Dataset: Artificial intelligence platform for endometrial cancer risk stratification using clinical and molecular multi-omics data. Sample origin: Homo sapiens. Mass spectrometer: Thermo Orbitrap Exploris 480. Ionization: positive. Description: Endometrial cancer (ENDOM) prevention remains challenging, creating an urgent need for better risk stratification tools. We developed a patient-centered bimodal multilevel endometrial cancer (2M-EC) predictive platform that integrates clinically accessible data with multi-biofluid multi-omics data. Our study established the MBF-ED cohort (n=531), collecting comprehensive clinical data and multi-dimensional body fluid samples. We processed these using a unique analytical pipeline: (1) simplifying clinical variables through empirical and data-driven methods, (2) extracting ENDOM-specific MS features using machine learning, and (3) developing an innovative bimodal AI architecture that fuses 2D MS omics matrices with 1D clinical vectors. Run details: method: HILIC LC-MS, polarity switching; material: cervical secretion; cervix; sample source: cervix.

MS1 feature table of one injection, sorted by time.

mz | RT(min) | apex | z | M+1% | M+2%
452.374 | 3.28 | 1.0e6 | - | - | -
450.358 | 3.28 | 8.9e5 | - | - | -
410.208 | 3.28 | 8.2e5 | - | - | -
175.087 | 3.28 | 6.0e5 | - | - | -
493.325 | 3.28 | 5.7e5 | - | - | -
125.071 | 3.28 | 5.1e5 | - | - | -
304.277 | 3.28 | 4.7e5 | - | - | -
242.982 | 3.28 | 4.6e5 | - | - | -
126.022 | 3.28 | 4.4e5 | - | - | -
314.092 | 3.28 | 4.4e5 | - | - | -
304.282 | 3.28 | 4.3e5 | - | - | -
289.140 | 3.28 | 3.6e5 | - | - | -
292.228 | 3.28 | 3.2e5 | - | - | -
506.288 | 3.29 | 2.6e6 | 1 | 31 | -
528.270 | 3.29 | 1.4e6 | - | - | -
233.096 | 3.29 | 1.0e6 | - | - | -
332.316 | 3.29 | 5.7e5 | - | - | -
544.244 | 3.29 | 4.9e5 | - | - | -
191.082 | 3.29 | 3.3e5 | - | - | -
158.060 | 3.29 | 3.1e5 | - | - | -
388.227 | 3.30 | 4.0e6 | 1 | 21 | -
372.311 | 3.30 | 3.6e6 | 1 | 26 | -
365.269 | 3.30 | 2.3e6 | 1 | 21 | -
162.066 | 3.30 | 7.4e5 | - | - | -
128.143 | 3.30 | 7.0e5 | - | - | -
122.096 | 3.30 | 4.5e5 | - | - | -
519.344 | 3.30 | 3.7e5 | - | - | -
846.548 | 3.30 | 3.7e5 | 1 | 59 | -
550.252 | 3.30 | 3.7e5 | - | - | -
369.300 | 3.30 | 3.6e5 | - | - | -
287.106 | 3.30 | 3.6e5 | - | - | -
594.377 | 3.30 | 3.6e5 | - | - | -
486.295 | 3.30 | 3.4e5 | - | - | -
152.057 | 3.30 | 3.3e5 | - | - | -
149.046 | 3.30 | 3.2e5 | - | - | -
414.358 | 3.31 | 3.6e6 | 1 | 28 | -
86.060 | 3.31 | 1.5e6 | - | - | -
328.212 | 3.31 | 1.2e6 | 1 | 23 | -
81.045 | 3.31 | 1.1e6 | - | - | -
507.666 | 3.31 | 6.7e5 | 3 | 104 | -
